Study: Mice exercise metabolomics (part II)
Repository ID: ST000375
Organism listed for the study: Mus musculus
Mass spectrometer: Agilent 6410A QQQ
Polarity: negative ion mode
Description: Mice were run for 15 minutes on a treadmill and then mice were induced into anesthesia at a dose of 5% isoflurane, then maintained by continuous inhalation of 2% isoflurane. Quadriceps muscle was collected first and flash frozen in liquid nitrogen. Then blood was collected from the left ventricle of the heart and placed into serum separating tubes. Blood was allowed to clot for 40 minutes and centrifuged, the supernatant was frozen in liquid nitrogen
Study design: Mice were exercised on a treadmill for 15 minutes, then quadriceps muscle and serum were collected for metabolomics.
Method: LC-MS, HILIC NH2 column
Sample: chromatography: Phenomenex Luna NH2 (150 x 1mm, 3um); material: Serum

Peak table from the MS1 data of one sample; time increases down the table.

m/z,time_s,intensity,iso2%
261.072,1044,4.2e3,-
1041.011,1044,2.8e3,-
423.948,1044,2.1e3,-
1131.899,1044,1.8e3,34
1062.993,1044,1.6e3,56
1077.970,1044,1.5e3,-
680.035,1045,5.3e3,-
732.969,1045,3.5e3,-
770.924,1045,3.4e3,23
717.990,1045,3.2e3,-
342.997,1045,1.9e3,-
503.902,1045,1.8e3,-
419.932,1045,1.7e3,-
437.925,1046,4.4e3,-
417.934,1046,3.5e3,-
207.071,1046,3.4e3,-
702.013,1046,1.5e3,-
401.960,1046,1.5e3,-
1115.925,1046,1.3e3,-
157.120,1046,1.3e3,-
786.899,1047,5.2e3,23
455.890,1047,5.1e3,-
733.966,1047,3.7e3,40
802.870,1047,2.5e3,-
515.895,1047,1.4e3,-
423.944,1048,2.6e3,-
405.978,1048,2.3e3,-
499.922,1048,2.3e3,-
495.880,1048,1.8e3,-
719.986,1048,1.8e3,-
682.034,1048,1.3e3,-
421.950,1049,5.7e3,-
283.265,1049,1.6e3,-
390.987,1050,1.5e3,-
424.937,1050,1.3e3,-
457.887,1051,2.4e3,-
487.924,1051,1.5e3,-
995.991,1052,2.8e3,-
978.957,1052,2.1e3,-
116.967,1053,1.5e3,-
577.830,1053,1.3e3,-
336.038,1054,1.9e3,-
337.034,1054,1.4e3,-
352.010,1055,2.8e3,-
134.899,1057,3.8e3,-
154.941,1057,2.8e3,-
390.990,1058,1.9e3,-
406.974,1058,1.8e3,-
136.895,1058,1.7e3,-
424.945,1058,1.4e3,-
157.125,1058,1.3e3,-
299.016,1060,1.3e3,-
696.023,1061,2.9e3,-
362.052,1061,2.0e3,-
204.915,1061,2.0e3,-
764.934,1061,1.6e3,26
501.925,1061,1.5e3,-
658.067,1062,4.0e3,-
283.266,1062,1.4e3,-
326.001,1062,1.4e3,-
423.951,1063,1.6e3,-
421.956,1064,3.0e3,-
352.013,1064,2.6e3,-
408.971,1064,1.9e3,-
712.003,1064,1.3e3,-
207.072,1065,3.4e3,-
455.896,1065,3.2e3,57
406.982,1065,1.4e3,-
316.058,1065,1.3e3,-
236.865,1067,1.7e3,-
204.918,1069,2.1e3,-
116.966,1072,1.8e3,-
172.833,1073,5.3e3,-
172.958,1073,4.6e3,-
154.939,1073,2.9e3,-
220.888,1075,2.5e3,-
204.915,1076,2.2e3,-
174.831,1079,2.7e3,-
249.037,1079,2.2e3,-
1100.044,1079,1.4e3,-
1100.165,1079,1.3e3,-
220.891,1080,3.0e3,-
384.999,1083,3.0e3,16
369.026,1083,2.1e3,-
154.945,1084,3.0e3,-
406.984,1084,1.7e3,-
487.287,1085,1.7e3,-
204.918,1088,2.1e3,-
329.032,1091,4.2e3,-
174.830,1091,2.8e3,-
352.015,1091,1.5e3,-
168.839,1092,4.6e3,-
255.236,1092,3.0e3,-
232.927,1094,3.0e3,-
204.915,1096,2.3e3,-
283.269,1097,1.7e3,-
314.056,1103,4.4e3,-
157.128,1103,1.5e3,-
141.018,1104,2.0e3,-
274.054,1104,1.3e3,-
291.085,1106,4.7e3,-
487.284,1106,2.0e3,-
366.989,1106,1.5e3,-
329.035,1107,5.3e3,-
291.088,1107,4.9e3,-
247.043,1108,5.6e3,-
325.020,1108,1.4e3,60
208.937,1109,2.1e3,-
154.946,1110,3.6e3,-
116.965,1110,1.7e3,-
249.038,1111,2.3e3,-
232.924,1112,3.9e3,17
132.939,1112,2.2e3,-
210.929,1112,1.4e3,-
157.123,1112,1.3e3,-
232.927,1114,3.9e3,17
122.969,1114,1.4e3,-
204.913,1115,1.9e3,-
138.943,1116,3.6e3,-
205.037,1120,2.2e3,-
293.999,1123,2.7e3,-
87.011,1124,5.0e3,-
248.980,1124,4.9e3,-
442.985,1124,3.3e3,18
302.910,1124,3.3e3,-
270.962,1124,2.4e3,-
411.078,1124,2.3e3,-
425.095,1124,2.1e3,-
169.009,1124,1.7e3,-
286.935,1125,5.6e3,56
405.030,1125,4.8e3,-
147.032,1125,4.1e3,-
766.835,1125,3.9e3,-
250.967,1125,2.9e3,-
480.940,1125,2.3e3,-
458.958,1125,2.0e3,-
427.013,1125,1.8e3,-
464.967,1125,1.6e3,-
175.047,1126,5.5e3,-
421.004,1126,5.3e3,13
116.028,1126,1.8e3,-
304.908,1126,1.7e3,-
154.998,1126,1.5e3,-
234.990,1126,1.3e3,-
264.955,1126,1.3e3,-
248.978,1127,4.8e3,-
184.989,1129,5.5e3,-
206.970,1129,2.5e3,-
222.945,1129,2.3e3,-
731.318,1129,2.1e3,-
184.987,1130,6.1e3,-
206.967,1130,2.6e3,-
222.940,1130,2.1e3,-
447.276,1134,1.4e3,-
204.915,1137,1.7e3,-
255.235,1141,3.5e3,-
329.030,1141,1.5e3,-
337.146,1141,1.5e3,-
136.937,1141,1.3e3,-
154.949,1144,3.8e3,-
286.915,1144,3.3e3,-
170.835,1146,1.3e3,-
696.772,1147,2.3e3,-
248.974,1150,2.0e3,-
283.266,1155,1.8e3,-
78.960,1157,1.4e3,-
167.978,1158,1.3e3,-
248.046,1159,1.3e3,-
234.924,1161,1.3e3,-
258.992,1162,5.9e3,-
321.148,1162,1.6e3,-
402.996,1162,1.3e3,-
258.994,1163,4.9e3,-
982.013,1164,2.5e3,-
339.033,1164,1.4e3,-
966.001,1167,5.9e3,8
957.970,1169,4.6e3,-
258.923,1169,1.6e3,-
463.976,1170,1.6e3,-
448.005,1170,1.5e3,-
116.968,1171,1.6e3,-
274.053,1172,1.3e3,-
197.812,1174,1.5e3,-
300.007,1174,1.3e3,-
249.039,1175,3.1e3,-
116.965,1180,1.6e3,-
978.978,1181,3.6e3,-
996.011,1181,3.4e3,-
195.812,1181,1.6e3,-
345.091,1181,1.3e3,-
805.986,1182,3.5e3,-
197.809,1183,1.6e3,-
292.893,1184,1.5e3,-
92.931,1188,1.3e3,-
261.059,1188,1.3e3,-
339.035,1198,1.3e3,-
805.986,1199,3.0e3,-
996.011,1199,2.8e3,-
320.063,1199,2.7e3,-
233.926,1200,2.3e3,-
